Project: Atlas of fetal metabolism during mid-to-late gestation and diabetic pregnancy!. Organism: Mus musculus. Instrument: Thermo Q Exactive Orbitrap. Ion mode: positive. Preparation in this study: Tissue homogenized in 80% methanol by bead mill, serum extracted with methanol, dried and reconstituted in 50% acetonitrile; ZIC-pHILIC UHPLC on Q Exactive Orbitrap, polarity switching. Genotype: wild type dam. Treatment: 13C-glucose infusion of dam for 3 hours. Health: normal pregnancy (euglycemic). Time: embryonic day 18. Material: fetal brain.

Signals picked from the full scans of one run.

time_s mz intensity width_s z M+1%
1243 223.0491 4.4e3 59 - -
1243 536.1620 3.9e3 28 - -
1247 359.9198 9.7e3 152 - -
1247 180.9631 7.0e3 153 - -
1247 88.0579 5.7e3 204 - -
1247 166.1429 4.5e3 128 - -
1247 84.0809 4.4e3 73 - -
1250 211.8473 5.8e3 73 - -
1250 280.9821 5.8e3 135 - -
1250 216.1947 4.4e3 21 - -
1253 184.9603 8.3e3 159 - -
1253 143.0477 7.5e3 163 - -
1253 384.9030 7.1e3 156 - -
1253 437.9224 4.9e3 35 - -
1253 419.8893 4.1e3 45 - -
1257 187.9440 7.2e3 142 - -
1257 278.9263 6.9e3 146 - -
1257 159.1009 5.6e3 160 - -
1257 220.9239 5.4e3 136 - -
1257 296.9161 5.1e3 111 - -
1257 234.0886 4.3e3 77 - -
1260 142.9473 2.4e4 176 - -
1260 240.0467 5.9e3 149 - -
1260 213.1315 4.6e3 56 - -
1260 101.0709 4.1e3 48 - -
1260 314.1772 4.1e3 28 - -
1264 199.9950 1.9e4 159 - -
1264 306.9265 6.6e3 152 - -
1264 154.9894 6.4e3 81 - -
1264 187.1067 4.9e3 21 - -
1264 161.9980 4.1e3 28 - -
1264 103.0865 3.6e3 32 - -
1268 236.1114 4.8e3 62 - -
1271 241.0844 4.6e3 70 - -
1275 297.9583 3.0e4 179 - -
1275 142.0048 2.4e4 163 - -
1275 212.0529 1.1e4 73 - -
1275 164.0908 7.1e3 207 - -
1275 218.9831 6.6e3 146 - -
1275 99.0552 5.7e3 121 - -
1275 216.1585 4.9e3 35 - -
1275 358.8859 4.8e3 80 - -
1275 108.0806 4.8e3 93 - -
1275 275.9552 4.7e3 104 - -
1275 211.1683 4.1e3 63 - -
1278 212.0580 4.4e4 52 - -
1278 340.9137 1.8e4 172 - -
1278 172.1686 4.6e3 121 - -
1278 284.1950 4.4e3 45 - -
1278 314.0474 4.1e3 38 - -
1281 140.9707 3.3e4 160 - -
1281 212.0743 1.5e4 28 - -
1281 144.0422 6.7e3 180 - -
1281 206.1379 4.2e3 49 - -
1285 95.0396 1.2e4 183 - -
1285 338.8923 4.9e3 21 - -
1288 273.9584 5.9e4 166 - -
1292 163.0285 2.3e4 218 - -
1292 233.9663 1.8e4 162 - -
1292 203.0054 9.7e3 152 - -
1292 198.9607 8.7e3 152 - -
1292 382.1979 5.8e3 142 - -
1292 82.0139 5.2e3 90 - -
1292 187.1067 5.0e3 31 - -
1292 119.0851 4.2e3 17 - -
1292 177.0849 4.0e3 24 - -
1295 212.1244 4.2e4 24 - -
1295 219.9816 4.0e4 159 - -
1295 197.9999 3.6e4 186 - -
1295 145.0181 2.1e4 228 - -
1295 247.9815 1.5e4 152 - -
1295 155.9894 7.9e3 156 - -
1295 116.0016 5.9e3 138 - -
1295 538.8360 5.9e3 128 - -
1295 458.8829 5.2e3 38 - -
1295 335.9048 5.0e3 118 - -
1295 191.0265 5.0e3 76 - -
1295 139.0746 4.9e3 107 - -
1295 118.0495 4.9e3 86 - -
1295 183.1371 4.1e3 17 - -
1299 197.0159 8.4e4 173 - -
1299 195.9819 3.9e4 159 - -
1299 296.9242 2.7e4 166 - -
1299 162.0445 1.2e4 273 - -
1299 245.0185 8.3e3 152 - -
1299 223.9529 6.1e3 142 - -
1299 200.9498 6.0e3 136 - -
1299 331.9423 5.2e3 48 - -
1299 239.9308 5.0e3 35 - -
1299 152.0698 4.1e3 45 - -
1302 250.9927 3.6e4 169 - -
1302 174.0000 3.0e4 159 - -
1302 196.9659 1.4e4 159 - -
1302 222.9450 8.9e3 156 - -
1302 219.9700 7.0e3 149 - -
1302 258.9270 5.7e3 142 - -
1302 254.0621 5.3e3 146 - -
1302 174.1480 5.2e3 149 - -
1302 226.0963 4.6e3 121 - -
1302 342.1999 4.1e3 45 - -
1306 212.0645 1.4e4 14 - -
1306 102.0128 7.3e3 197 - -
1306 347.9793 4.6e3 79 - -
1306 445.0526 4.4e3 121 - -
1309 164.0660 1.2e5 210 - -
1309 212.0898 1.1e5 31 - -
1309 173.0160 2.8e4 156 - -
1309 180.0434 2.5e4 216 - -
1309 282.9234 7.1e3 135 - -
1309 437.8956 6.9e3 146 - -
1309 123.0067 5.3e3 142 - -
1309 279.0915 4.9e3 65 - -
1309 226.1064 4.6e3 62 - -
1313 300.9213 1.4e4 163 - -
1313 262.9367 9.2e3 153 - -
1313 174.0125 8.2e3 142 - -
1313 124.0034 5.3e3 111 - -
1313 201.9718 5.1e3 107 - -
1313 161.0492 4.4e3 31 - -
1313 241.0843 4.3e3 31 - -
1313 154.0854 4.2e3 24 - -
1316 403.9353 7.9e3 152 - -
1316 352.9351 5.5e3 41 - -
1316 300.1998 5.3e3 204 - -
1316 223.0493 5.1e3 69 - -
1316 214.9380 4.9e3 31 - -
1316 331.0000 4.4e3 45 - -
1316 183.0969 4.4e3 104 - -
1316 415.9134 4.2e3 27 - -
1316 390.8746 4.2e3 34 - -
1319 269.0028 1.4e4 162 - -
1319 199.9789 1.1e4 149 - -
1319 203.9926 8.9e3 149 - -
1319 337.9384 8.4e3 146 - -
1319 325.9586 7.4e3 146 - -
1319 165.0698 5.9e3 163 - -
1319 298.9201 5.0e3 132 - -
1319 341.9360 4.5e3 41 - -
1319 354.0335 4.5e3 135 - -
1323 178.9677 1.6e4 153 - -
1323 156.0019 1.3e4 149 - -
1323 277.9558 1.2e4 169 - -
1323 216.0468 1.2e4 160 - -
1323 180.0019 9.3e3 149 - -
1323 217.9486 7.5e3 149 - -
1323 321.9107 7.1e3 177 - -
1323 142.0511 5.4e3 114 - -
1323 260.9417 5.0e3 128 - -
1323 536.1616 4.8e3 31 - -
1323 100.0392 4.2e3 65 - -
1326 212.0102 2.6e4 48 - -
1326 274.9423 1.9e4 172 - -
1326 215.9723 1.5e4 152 - -
1326 360.9001 6.9e3 142 - -
1326 263.9591 5.6e3 97 - -
1326 437.9222 5.2e3 86 - -
1326 264.9322 4.3e3 38 - -
1326 217.0807 4.3e3 79 - -
1330 212.1243 3.0e4 45 - -
1330 120.0232 1.7e4 207 - -
1330 212.1348 1.6e4 67 - -
1330 212.0738 1.6e4 17 - -
1330 165.0666 1.4e4 193 - -
1330 274.9577 7.9e3 156 - -
1330 294.0542 6.5e3 149 - -
1330 217.0058 5.3e3 128 - -
1333 119.0392 1.3e5 220 - -
1333 251.9766 2.1e4 172 - -
1333 212.1784 1.9e4 45 - -
1333 212.0530 1.8e4 38 - -
1333 212.1381 1.7e4 20 - -
1333 139.0286 1.3e4 200 - -
1333 118.0052 7.6e3 149 - -
1333 281.9688 5.6e3 125 - -
1333 116.1067 4.8e3 27 - -
1333 215.1562 3.9e3 34 - -
1333 118.0903 3.6e3 31 - -
1336 182.0227 5.5e4 218 - -
1336 121.0184 2.6e4 204 - -
1336 140.9964 1.6e4 211 - -
1336 198.0960 9.0e3 211 - -
1336 294.0234 6.9e3 149 - -
1336 271.0888 5.8e3 139 - -
1336 180.0857 5.6e3 156 - -
1336 419.9126 5.5e3 107 - -
1336 164.0238 5.0e3 107 - -
1336 277.9710 4.3e3 58 - -
1336 118.0997 3.9e3 24 - -
1336 275.9764 3.7e3 27 - -
1340 274.9922 2.7e4 175 - -
1340 195.9761 1.9e4 113 - -
1340 157.0277 1.2e4 170 - -
1340 168.0429 1.1e4 211 - -
1340 259.9612 6.1e3 146 - -
1340 198.0157 4.5e3 34 - -
1340 262.1226 4.3e3 27 - -
1343 166.0453 7.2e4 225 - -
1343 282.9713 1.3e4 141 - -
1343 159.0068 7.1e3 170 - -
1343 140.0205 6.7e3 149 - -
